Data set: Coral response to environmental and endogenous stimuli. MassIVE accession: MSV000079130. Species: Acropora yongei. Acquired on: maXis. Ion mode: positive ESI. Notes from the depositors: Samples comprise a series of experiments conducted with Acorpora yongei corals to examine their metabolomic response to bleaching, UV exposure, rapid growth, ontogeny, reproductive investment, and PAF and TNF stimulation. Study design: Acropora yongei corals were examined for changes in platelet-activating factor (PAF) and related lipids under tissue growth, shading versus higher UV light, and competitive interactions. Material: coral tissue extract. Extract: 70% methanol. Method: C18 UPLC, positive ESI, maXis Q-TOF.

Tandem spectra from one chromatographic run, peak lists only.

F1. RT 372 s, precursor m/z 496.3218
104.1088 107, 125.0008 127, 157.0977 108, 158.9615 110, 184.0726 1000, 185.0776 99, 197.0210 99, 198.0503 94, 221.1550 94, 231.0658 94, 233.0910 127, 279.1401 121, 311.2563 101, 351.1213 158, 357.2939 116, 394.1025 125, 394.8614 101, 399.1559 112, 428.8368 94, 431.2097 99, 439.2977 97, 455.2277 105

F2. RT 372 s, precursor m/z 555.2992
177.0287 41, 233.0897 223, 234.0959 27, 251.1024 26, 289.1531 1000, 290.1566 126, 291.1595 27, 307.1640 78

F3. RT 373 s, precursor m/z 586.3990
107.0914 65, 177.0531 70, 179.0501 66, 197.0767 63, 221.1104 71, 238.0360 61, 289.1460 111, 290.1536 79, 301.2055 61, 318.2390 350, 319.1410 74, 319.2387 171, 320.2545 1000, 321.2627 111, 322.2593 79, 324.9134 71, 404.9898 65, 459.2425 186, 460.2431 93, 518.3175 82, 525.2798 272, 526.2738 67

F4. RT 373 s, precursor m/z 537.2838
97.0318 835, 104.1097 849, 107.0523 753, 193.0797 822, 218.0758 822, 219.0997 808, 221.0720 699, 242.1001 753, 264.9638 863, 269.2115 1000, 310.8875 781, 312.0817 753, 318.8720 876, 321.0649 876, 339.2011 986, 360.2112 671, 433.2907 699, 435.2150 740, 443.2020 767, 466.1539 904, 534.3836 712, 535.2765 753

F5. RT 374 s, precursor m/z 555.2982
104.1062 253, 106.1133 135, 185.0811 148, 233.0928 369, 238.0390 133, 238.0789 133, 247.0267 146, 289.1525 1000, 290.1543 157, 291.1827 161, 299.0574 129, 313.0773 155, 431.3498 152, 459.2454 543, 460.2508 172, 470.2447 120, 485.7558 137, 494.2316 140, 496.3337 127, 510.2265 129, 518.3189 195, 519.3276 193

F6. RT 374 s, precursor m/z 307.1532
94.0556 111, 102.0930 122, 102.9272 103, 104.1069 462, 112.9900 529, 118.9217 271, 125.0017 145, 131.0018 150, 132.9279 109, 136.9301 242, 139.0286 179, 149.0321 115, 162.9461 228, 163.0115 139, 165.9518 108, 167.0399 103, 180.9553 165, 184.0719 1000, 185.0789 278, 192.9547 111, 198.9670 147, 199.9761 92

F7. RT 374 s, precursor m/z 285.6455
104.1056 521, 112.9898 495, 118.9183 221, 124.9994 183, 130.9998 206, 136.9280 229, 141.8256 135, 154.9434 192, 162.9472 288, 163.0115 231, 167.0406 198, 180.9522 224, 184.0723 1000, 192.9574 434, 198.9675 199, 208.0041 192, 210.9659 342, 226.0157 375, 228.9748 441, 230.1830 133, 236.9820 310, 277.1550 128

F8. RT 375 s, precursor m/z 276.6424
97.0632 204, 104.1085 667, 111.1178 208, 112.9906 1000, 117.0737 298, 143.0822 216, 149.0225 200, 150.0452 227, 154.9399 212, 163.0142 208, 167.0426 231, 175.1069 431, 175.1490 282, 178.1751 243, 180.9592 216, 184.0752 820, 210.9657 537, 224.1095 271, 226.1250 216, 254.9898 224, 256.1237 235, 259.1424 278

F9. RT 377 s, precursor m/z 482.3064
104.1078 67, 115.0349 59, 150.0667 68, 158.9591 59, 162.0780 75, 168.0816 108, 185.0786 60, 210.9611 64, 228.1437 59, 244.1080 59, 277.1454 65, 279.0770 59, 282.0371 72, 298.2427 74, 310.3083 1000, 311.3128 213, 339.2982 68, 340.2895 85, 347.2611 59, 358.6608 62, 435.2195 66, 480.3763 63

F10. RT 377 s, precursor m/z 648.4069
93.0682 484, 132.1056 427, 165.1122 419, 169.1127 556, 184.0686 677, 188.1261 605, 200.9484 459, 206.0529 427, 219.7987 629, 251.1132 435, 289.0724 540, 318.2382 1000, 331.2290 524, 336.2207 484, 336.2554 508, 385.2750 435, 472.3666 500, 473.2234 435, 474.7920 427, 525.2682 443, 551.4529 564, 582.3544 524

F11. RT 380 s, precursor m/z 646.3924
104.1094 695, 109.0300 416, 124.9986 442, 185.0706 357, 308.2967 351, 318.2407 799, 319.2600 416, 335.2086 448, 336.2443 370, 419.6960 357, 441.2274 403, 445.2618 364, 454.7060 370, 471.7824 429, 472.3488 351, 501.3352 1000, 501.8332 357, 505.3312 487, 577.2943 351, 577.3804 390, 590.3400 357, 630.4201 728

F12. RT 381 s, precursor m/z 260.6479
104.1072 1000, 105.1142 131, 112.9914 588, 118.9221 226, 124.9989 271, 130.0224 162, 131.0003 213, 136.9305 392, 149.0090 130, 154.9394 302, 162.9460 600, 180.9570 354, 181.0264 147, 184.0726 930, 192.9561 471, 198.9682 267, 208.0042 125, 210.9696 456, 226.0166 147, 228.9788 337, 240.0300 141, 254.9962 306

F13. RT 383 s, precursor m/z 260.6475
104.1072 1000, 105.1072 195, 112.9917 564, 118.9188 131, 124.9994 152, 130.0245 119, 136.9295 389, 154.9414 234, 158.0395 121, 162.9482 416, 167.0511 137, 180.9559 437, 184.0719 969, 192.9564 337, 196.1476 118, 198.9672 218, 208.0018 200, 210.9699 193, 222.0166 134, 228.9775 263, 236.9826 196, 240.0321 160

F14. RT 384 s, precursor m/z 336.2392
104.1077 113, 109.1005 58, 112.9906 52, 137.0902 57, 149.0201 60, 158.9966 61, 162.9456 101, 164.0143 55, 167.0382 69, 184.0714 67, 198.9054 65, 204.9886 52, 206.1143 1000, 207.1146 185, 208.1176 51, 215.0943 66, 221.1342 57, 241.0052 68, 247.1583 61, 258.0352 53, 276.8770 56, 300.9466 63

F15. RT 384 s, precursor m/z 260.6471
104.1083 1000, 105.1092 150, 112.9929 234, 118.9196 256, 121.0212 161, 132.0278 134, 135.9253 134, 136.9311 363, 140.0301 131, 154.9402 317, 162.9467 172, 180.9575 345, 184.0701 546, 186.0952 156, 192.9516 141, 198.9674 254, 210.9697 249, 222.0793 143, 228.9791 186, 236.9902 181, 238.9766 154, 240.0287 177

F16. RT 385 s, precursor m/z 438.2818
98.9883 61, 113.0605 62, 155.0075 71, 155.1458 63, 184.0738 102, 195.1172 55, 213.0417 53, 223.1547 54, 224.2379 70, 229.1248 72, 239.1430 56, 266.2838 1000, 267.2852 227, 271.0862 63, 284.1837 62, 284.2923 401, 285.1944 71, 285.3057 74, 361.2570 64, 364.2619 82, 391.1924 60, 420.2805 68

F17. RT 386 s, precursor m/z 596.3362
109.1048 59, 145.0890 66, 183.9865 78, 184.0730 1000, 185.0780 86, 189.0730 76, 201.0953 52, 235.0033 61, 248.0824 53, 250.0769 61, 264.9610 52, 265.9792 60, 282.9824 109, 310.3113 101, 331.2076 63, 377.1852 52, 418.7751 52, 424.2379 53, 445.2534 74, 478.3135 58, 502.2642 53, 507.2406 56

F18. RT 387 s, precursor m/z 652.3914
104.1099 135, 123.0814 165, 145.9966 142, 184.0730 1000, 185.0851 145, 194.0796 138, 211.0971 197, 275.1646 197, 315.1060 140, 318.2474 138, 333.2353 135, 341.1691 133, 402.8986 142, 437.2017 246, 448.3121 145, 449.3451 138, 464.3646 138, 482.2235 155, 482.3765 142, 588.3109 157, 590.3062 147, 591.3171 130

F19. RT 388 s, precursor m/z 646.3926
104.1093 453, 115.0798 453, 121.1002 899, 132.1057 445, 151.1169 445, 159.0797 469, 184.0641 524, 185.0815 602, 204.1179 477, 225.0374 422, 245.1166 430, 318.2305 469, 352.6859 531, 442.1434 477, 453.2728 563, 477.3500 492, 482.3503 453, 502.5141 430, 576.3385 438, 589.3110 1000, 612.4084 641, 630.3996 516

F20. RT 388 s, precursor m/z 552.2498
95.0834 181, 100.0386 172, 104.1077 172, 184.0737 1000, 192.0048 158, 193.0524 158, 195.0108 198, 196.0057 181, 235.0918 178, 237.2234 246, 253.1517 158, 282.2847 186, 283.1127 195, 287.1438 161, 289.1491 169, 295.1167 172, 306.0366 178, 315.6892 192, 363.1640 161, 481.2271 342, 492.3099 164, 549.1518 169

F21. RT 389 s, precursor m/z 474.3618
104.1077 93, 105.0683 89, 121.1043 146, 123.1187 79, 130.0889 90, 135.1166 85, 144.1019 98, 159.1120 98, 165.0557 82, 227.8880 106, 236.1478 1000, 237.1476 171, 238.1530 78, 272.1681 90, 284.9990 85, 292.7243 132, 363.1896 87, 393.1268 81, 405.2741 84, 436.3075 85, 454.2002 81, 456.3711 165

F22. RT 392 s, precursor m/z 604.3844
104.1063 134, 132.1026 105, 146.9835 92, 178.1064 68, 184.0730 119, 197.1107 77, 247.1212 63, 304.1388 60, 321.0728 68, 419.2691 86, 421.2943 128, 422.2864 79, 422.3178 70, 445.2737 62, 448.3166 62, 472.3613 101, 545.2843 1000, 546.0225 66, 546.2870 353, 547.2906 119, 548.2811 93, 602.3947 91

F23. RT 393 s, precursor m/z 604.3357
104.1058 102, 146.9810 144, 265.0684 67, 277.0069 58, 311.2571 58, 319.2179 61, 341.1991 118, 374.0963 68, 377.2284 57, 387.8506 68, 421.2964 299, 422.2941 109, 445.2761 113, 472.2986 78, 500.8210 70, 543.2686 146, 545.2819 1000, 546.2890 453, 547.2947 70, 558.2939 59, 568.7755 64, 602.3845 130

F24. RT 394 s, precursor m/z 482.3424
104.1077 1000, 105.1115 66, 115.1312 79, 125.0012 105, 125.0968 72, 129.0531 79, 156.1417 69, 182.0913 68, 184.0724 637, 185.0168 67, 185.0761 107, 198.0480 80, 211.1467 77, 245.0329 71, 274.0767 68, 308.2955 74, 308.3636 69, 337.1710 77, 339.2865 77, 349.2378 67, 438.6734 72, 480.3450 157

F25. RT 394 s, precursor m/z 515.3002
133.0914 381, 151.0952 396, 161.1373 530, 184.0678 448, 227.0814 410, 261.2170 507, 275.9480 440, 297.9685 366, 347.2026 366, 356.1477 381, 370.2071 433, 381.2785 418, 385.2759 366, 400.3116 1000, 427.2609 388, 434.2413 463, 449.1012 388, 473.1726 410, 475.2832 940, 479.3094 373, 497.2910 425, 497.3277 418

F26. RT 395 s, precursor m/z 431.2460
121.1001 662, 128.0362 775, 158.9692 788, 164.1419 725, 197.1329 762, 224.1544 850, 226.9550 975, 227.1913 737, 262.1114 1000, 262.2596 700, 265.1650 688, 269.0714 662, 287.2549 750, 295.0755 713, 327.1669 737, 332.0518 800, 361.2133 713, 367.1494 713, 376.2040 775, 410.1008 662, 411.2179 675, 429.3706 813

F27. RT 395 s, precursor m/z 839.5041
147.1168 872, 167.0846 820, 179.1036 603, 186.0736 615, 227.2129 1000, 287.2246 769, 377.8889 628, 401.2383 615, 445.2579 692, 497.3166 615, 515.2501 615, 526.1993 679, 533.1382 603, 543.2307 782, 567.4100 923, 591.8494 859, 592.2465 641, 657.4278 705, 698.4788 718, 719.3610 769, 784.5331 705, 837.5009 654

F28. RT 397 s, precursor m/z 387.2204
104.1065 729, 153.0188 702, 179.1009 716, 184.0755 810, 187.1093 919, 191.1077 729, 194.1127 716, 199.0066 729, 199.1414 1000, 200.0467 743, 228.1949 986, 273.1083 892, 282.7428 756, 305.2466 756, 312.9158 973, 318.2401 770, 324.3400 919, 325.1936 716, 328.1323 892, 338.0698 729, 347.6804 783, 384.7479 797

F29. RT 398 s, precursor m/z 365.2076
107.0840 710, 109.0985 433, 137.1299 439, 139.1227 500, 149.1393 433, 163.0092 406, 177.1592 433, 192.0387 507, 225.0027 615, 227.2038 663, 239.1429 453, 242.0848 514, 243.0128 601, 243.0581 548, 278.1203 622, 287.1301 419, 297.1164 608, 347.2457 1000, 349.2206 669, 356.2038 446, 363.2469 412, 365.2047 892

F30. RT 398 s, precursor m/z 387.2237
104.1078 805, 159.1172 768, 175.0780 683, 175.1070 756, 185.1111 732, 197.0825 634, 201.1234 671, 206.1643 634, 207.0936 708, 210.0487 683, 247.1772 634, 269.0877 695, 271.1221 646, 314.1668 671, 317.2432 781, 320.2527 1000, 345.2687 720, 359.2075 695, 362.2541 671, 367.2007 964, 370.3441 708, 385.2294 890

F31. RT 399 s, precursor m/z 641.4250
93.0683 34, 117.0890 30, 133.0859 132, 184.0733 131, 185.0815 32, 221.1405 29, 227.2008 1000, 227.2416 33, 228.2036 139, 229.1996 26, 244.9983 27, 250.1588 33, 271.2142 33, 273.1678 27, 319.0291 26, 339.2971 28, 395.7444 42, 428.1453 37, 429.1836 26, 449.7419 28, 461.3007 32, 632.2570 25

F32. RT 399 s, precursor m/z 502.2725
164.0070 33, 176.9939 48, 195.0028 163, 197.0085 27, 232.1383 20, 263.0533 20, 339.2889 422, 340.2910 113, 341.2977 36, 342.3033 27, 379.2823 69, 380.2831 27, 441.2359 183, 441.2889 26, 442.2443 33, 443.2471 27, 445.2732 30, 459.2483 1000, 460.2500 174, 461.2559 30

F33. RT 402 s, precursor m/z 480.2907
97.1003 68, 104.1074 334, 109.0983 63, 124.9975 192, 155.0063 82, 184.0703 130, 208.1001 68, 297.0096 63, 306.2482 68, 308.2916 422, 318.1898 86, 339.2882 1000, 340.2913 190, 341.2969 97, 342.2924 64, 347.1974 62, 383.2574 66, 389.2102 65, 391.2348 74, 419.2536 143, 463.3107 92, 465.3546 107

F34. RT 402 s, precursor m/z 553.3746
95.0832 26, 116.0694 25, 123.1164 23, 133.0837 122, 137.1320 23, 177.1082 74, 184.0724 23, 221.1398 42, 227.2000 1000, 228.2003 203, 237.1094 23, 264.0540 23, 278.9934 24, 294.0741 27, 313.2603 24, 325.1714 28, 353.1635 23, 392.0225 25, 398.6743 26, 465.2387 28, 487.3271 23, 551.3506 36

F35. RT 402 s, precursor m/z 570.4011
103.0362 90, 125.0940 63, 132.1008 164, 150.0908 63, 156.0963 70, 158.9679 67, 172.0991 86, 177.1118 160, 184.0735 142, 185.0757 136, 195.1152 64, 206.9992 98, 227.1996 1000, 228.2016 177, 229.2027 68, 271.1412 77, 271.2291 94, 274.1645 77, 289.1531 77, 437.2139 67, 442.1171 70, 477.3226 75

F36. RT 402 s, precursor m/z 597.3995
95.0832 162, 99.0455 165, 123.0789 178, 158.9713 154, 178.1164 149, 184.0734 813, 192.9219 187, 217.1068 159, 227.1988 1000, 323.1863 157, 363.2730 168, 370.2515 184, 419.1813 173, 469.2480 154, 482.3796 162, 531.3473 260, 532.3549 333, 537.3223 216, 591.3834 165, 595.2664 159, 595.3637 200, 595.4148 208

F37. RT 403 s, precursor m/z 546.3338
111.1095 89, 125.1321 90, 146.9807 1000, 184.0782 84, 191.1380 102, 208.0001 110, 227.0509 89, 253.0660 90, 265.0775 89, 268.9115 95, 285.2743 89, 321.1281 116, 334.3113 85, 341.3016 831, 342.3082 223, 364.2379 85, 405.1945 89, 443.2486 93, 464.3643 103, 487.2776 428, 488.2903 126, 489.2363 85

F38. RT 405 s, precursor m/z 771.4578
175.1466 827, 184.0739 1000, 187.0305 800, 222.0054 707, 227.9666 800, 256.1750 813, 297.0172 800, 310.1340 693, 326.1060 734, 328.1937 960, 359.2379 720, 362.1596 907, 430.9209 934, 453.3235 747, 482.3415 720, 495.2551 880, 514.2524 800, 519.8275 787, 539.5310 693, 643.4247 813, 680.3989 760, 681.3233 693

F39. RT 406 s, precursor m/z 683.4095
184.0752 1000, 185.0767 397, 191.0446 250, 218.0733 228, 225.0762 259, 243.1390 271, 267.9823 271, 293.0485 228, 302.1477 254, 312.0752 228, 312.1490 250, 349.0252 246, 354.8982 241, 361.0470 228, 383.2506 246, 402.1799 241, 403.2462 259, 488.2778 241, 501.3054 310, 599.5875 254, 627.3605 388, 681.4509 345

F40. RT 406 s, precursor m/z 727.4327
144.0649 319, 145.0435 379, 153.0484 291, 184.0754 555, 185.0767 1000, 222.0648 313, 233.0700 313, 269.2185 330, 293.0621 396, 301.1391 555, 355.2545 659, 361.2702 516, 431.1730 352, 436.2169 313, 441.2149 352, 462.2927 346, 502.2955 374, 519.1790 319, 540.3913 313, 667.3713 297, 669.3250 308, 724.3608 401

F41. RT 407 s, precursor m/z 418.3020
97.0986 82, 133.0590 99, 136.0613 1000, 149.1029 93, 192.9611 92, 195.1151 90, 227.2006 123, 239.1215 116, 249.1651 95, 261.0397 84, 262.9886 84, 275.0326 92, 285.0332 105, 297.2230 99, 304.8888 90, 305.0278 112, 318.2332 86, 331.1352 84, 331.1678 103, 350.1713 97, 354.0289 84, 360.1703 133

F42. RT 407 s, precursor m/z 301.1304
91.0500 246, 104.1071 860, 112.9885 396, 118.9208 348, 121.9558 317, 130.0256 454, 131.0015 229, 131.0898 229, 133.1049 393, 136.9306 748, 141.0373 297, 148.0380 225, 149.0130 239, 154.9397 338, 162.9428 461, 174.9409 232, 184.0717 1000, 192.9633 266, 196.9877 222, 198.9664 270, 210.9663 317, 257.1348 352

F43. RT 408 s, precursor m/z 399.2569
109.0986 687, 110.1028 513, 112.9908 574, 137.1253 522, 160.1205 426, 171.0568 444, 178.0531 487, 184.0753 1000, 185.0733 426, 187.0632 504, 198.9674 426, 201.0502 487, 208.0863 565, 225.0433 556, 227.0960 574, 231.0116 452, 257.1102 496, 259.0467 444, 271.0764 513, 282.1944 426, 284.8954 444, 377.0847 426

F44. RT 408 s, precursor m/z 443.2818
97.0653 602, 108.0845 857, 123.1167 613, 131.0807 561, 146.1024 602, 158.9626 674, 164.9538 613, 177.0613 786, 193.0164 643, 203.0105 582, 237.1652 663, 250.1839 735, 253.1833 623, 261.1522 602, 267.1815 592, 269.1818 561, 271.3255 1000, 281.1490 582, 289.1470 643, 371.1567 919, 381.2001 582, 395.3312 633

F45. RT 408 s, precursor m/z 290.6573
96.0874 439, 104.1038 551, 112.9926 523, 120.9710 542, 124.9986 514, 130.9987 542, 132.0028 523, 136.9286 589, 162.9378 505, 167.0410 607, 169.9056 458, 184.0730 1000, 188.0771 486, 191.1023 514, 210.9654 477, 227.1993 691, 233.0869 505, 240.1058 691, 248.1420 514, 254.9947 561, 277.0727 664, 277.1920 533

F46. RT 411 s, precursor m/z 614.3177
104.1076 479, 105.1133 271, 149.1320 280, 156.1384 407, 163.0855 263, 164.0935 301, 184.0723 839, 185.0759 250, 196.0167 246, 290.7803 259, 382.6623 271, 428.2643 267, 453.3292 263, 459.2657 343, 475.3004 614, 476.3149 419, 487.2798 1000, 498.1956 254, 546.3560 801, 547.3557 445, 557.3315 259, 573.2805 704

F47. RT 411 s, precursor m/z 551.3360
102.0670 234, 120.9635 220, 147.1120 220, 148.0984 206, 182.0587 217, 184.0736 940, 207.9884 199, 262.9159 210, 271.9748 199, 321.1366 248, 341.3055 287, 349.1254 192, 363.0728 196, 374.6807 199, 406.0603 192, 443.2575 238, 461.2642 329, 462.2665 273, 467.2249 192, 477.2540 199, 488.2740 259, 489.2844 1000

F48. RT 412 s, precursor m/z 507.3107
91.0575 364, 109.0237 404, 142.0582 391, 150.0667 457, 168.0816 1000, 179.0317 430, 184.0674 430, 185.0588 397, 198.8578 384, 202.1663 477, 227.2039 430, 229.1278 378, 241.1476 371, 261.2582 417, 296.0609 364, 319.0928 364, 375.2935 437, 381.1883 358, 441.2523 364, 461.2646 411, 479.3084 378, 505.4058 417

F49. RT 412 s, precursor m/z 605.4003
104.1053 68, 145.0027 42, 151.1560 51, 163.1109 52, 170.0820 42, 184.0734 1000, 185.0745 133, 189.1183 41, 207.0998 43, 235.1802 43, 303.1293 40, 328.6841 58, 339.1648 45, 348.2001 40, 378.2797 40, 420.2464 42, 465.3524 42, 479.1995 40, 527.3320 43, 559.2854 41, 603.4225 55, 603.4355 57

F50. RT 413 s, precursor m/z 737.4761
129.0539 500, 133.0981 500, 183.1238 657, 184.0751 1000, 268.1062 593, 290.2888 685, 393.2225 491, 398.9196 509, 432.0373 509, 455.7338 500, 481.2104 519, 481.2977 509, 533.3915 481, 549.6371 519, 569.1611 500, 571.8754 537, 594.3362 574, 595.4089 481, 629.3578 519, 719.1694 519, 734.4419 519, 735.4479 917

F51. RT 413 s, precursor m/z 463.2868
117.0674 385, 133.0751 419, 139.0759 392, 156.0737 372, 163.0780 507, 184.0690 493, 204.1407 433, 215.1794 392, 222.1064 378, 223.8954 385, 243.1171 385, 249.1809 378, 253.1138 419, 258.0868 406, 274.1192 439, 282.1447 730, 317.0415 446, 337.1562 1000, 365.1504 372, 367.1191 385, 378.1966 737, 434.0251 372

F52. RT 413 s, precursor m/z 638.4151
125.0018 42, 178.0931 41, 184.0738 1000, 185.0738 114, 226.9470 55, 231.0967 42, 265.2547 54, 275.1449 48, 280.0123 64, 383.2118 43, 388.1716 42, 429.1754 56, 433.3372 47, 453.3202 63, 467.1996 46, 477.2023 42, 482.3723 55, 495.3439 63, 502.8578 41, 524.3297 48, 621.2163 46, 636.4184 63

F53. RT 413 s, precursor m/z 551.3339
127.0765 781, 148.9863 735, 184.0742 896, 186.0873 586, 207.9946 667, 210.0893 597, 223.2051 689, 288.9205 931, 315.1698 759, 327.2032 632, 330.9144 689, 341.2391 644, 343.1166 586, 370.1033 632, 423.2180 632, 425.2758 747, 463.2402 597, 464.2619 655, 478.2637 644, 489.2885 1000, 503.3087 724, 512.2958 597

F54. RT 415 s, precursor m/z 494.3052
135.1146 176, 143.0704 606, 152.0334 151, 163.1136 154, 168.0276 154, 172.9570 204, 220.9393 156, 266.1903 184, 276.1758 229, 302.0702 159, 309.0976 173, 318.1623 154, 320.2610 159, 322.3070 237, 350.2832 159, 353.3043 1000, 354.3060 447, 357.0649 170, 364.1850 165, 385.2389 204, 435.2396 212, 475.2610 165

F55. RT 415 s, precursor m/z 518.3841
99.0399 67, 104.1068 1000, 111.0760 65, 116.1090 65, 120.9666 65, 132.1029 272, 146.9818 67, 181.0827 69, 205.0260 84, 249.9102 64, 252.1458 86, 283.7311 74, 311.0531 71, 329.1573 69, 353.3000 127, 446.2596 68, 455.2407 97, 464.3734 70, 473.2638 133, 474.2704 128, 478.9603 64, 500.3952 100

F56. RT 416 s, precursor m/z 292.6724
104.1061 1000, 112.9903 733, 139.0297 210, 153.0409 235, 158.0320 216, 162.9398 357, 172.9462 257, 184.0733 743, 192.9543 803, 192.9857 204, 198.9623 257, 210.9674 420, 222.0173 263, 226.0137 417, 228.9749 282, 236.9795 564, 240.0276 282, 241.0763 210, 254.9953 521, 255.7099 229, 275.1728 216, 287.9871 213

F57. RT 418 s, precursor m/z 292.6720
104.1062 1000, 112.9885 377, 136.9305 562, 150.0398 261, 158.0363 400, 162.9470 345, 179.0901 223, 180.9588 529, 184.0734 468, 192.9586 684, 210.9661 584, 226.0148 313, 228.9734 277, 236.9794 361, 240.0288 613, 244.0252 319, 246.9862 255, 254.1561 245, 254.9867 410, 258.0375 348, 259.0367 223, 284.1831 232

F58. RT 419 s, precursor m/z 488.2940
97.0259 22, 120.9660 48, 124.9963 22, 145.9975 46, 161.9640 22, 166.9970 23, 171.1216 27, 176.9917 512, 195.0022 72, 243.1387 22, 294.3159 30, 305.2081 23, 308.9362 29, 324.2144 24, 364.9672 28, 365.3059 85, 427.2574 46, 428.2596 22, 433.3265 23, 445.2680 1000, 446.2713 285, 447.2697 64

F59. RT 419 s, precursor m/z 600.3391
104.1086 472, 106.0478 123, 133.0841 169, 159.0769 110, 201.9511 125, 235.1342 114, 237.9901 163, 294.3134 136, 332.2220 141, 341.3120 110, 350.7036 110, 355.1490 130, 414.1324 169, 445.2641 116, 450.3069 114, 473.2965 802, 474.2997 198, 511.2910 123, 532.3720 1000, 533.3707 369, 534.5587 114, 543.3044 169

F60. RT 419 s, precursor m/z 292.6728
118.9185 140, 119.0870 121, 136.9323 406, 154.9423 226, 158.9264 119, 161.9677 117, 162.9493 215, 180.9570 130, 184.0729 260, 192.9547 1000, 198.9641 215, 210.9664 544, 213.0619 134, 216.9840 128, 222.0200 130, 226.0189 218, 228.9775 592, 240.9960 125, 241.9949 132, 258.0365 123, 275.1775 142, 287.1097 123

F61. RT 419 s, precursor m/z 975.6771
104.1070 95, 200.9540 46, 274.2209 54, 313.2184 39, 390.1850 38, 474.3495 42, 488.3121 102, 509.3039 38, 510.2914 92, 510.3901 1000, 511.2903 40, 511.3905 324, 511.4554 42, 512.3968 135, 513.2910 44, 518.3126 39, 532.3706 142, 535.3872 39, 570.4190 44, 595.2526 39, 758.4533 39, 907.0013 39

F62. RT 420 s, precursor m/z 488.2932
95.0854 28, 112.0999 31, 120.9164 34, 120.9652 71, 145.9962 30, 161.0134 32, 165.1303 27, 176.9920 494, 177.9975 36, 195.0029 88, 251.0253 32, 296.1811 33, 319.6800 29, 339.1103 28, 358.1866 31, 365.2996 52, 366.3067 33, 427.2547 60, 445.1913 32, 445.2700 1000, 446.2715 334, 447.2766 46

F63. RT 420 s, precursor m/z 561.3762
104.1026 1000, 123.1168 372, 145.1323 414, 146.9867 443, 169.0638 414, 175.1125 364, 182.0267 436, 184.0785 457, 194.9957 372, 202.1665 372, 208.0004 379, 215.0714 414, 220.9719 393, 241.0931 428, 264.9677 407, 286.1870 364, 288.9375 372, 339.2349 407, 339.2843 650, 361.1721 372, 406.2895 414, 501.2972 572
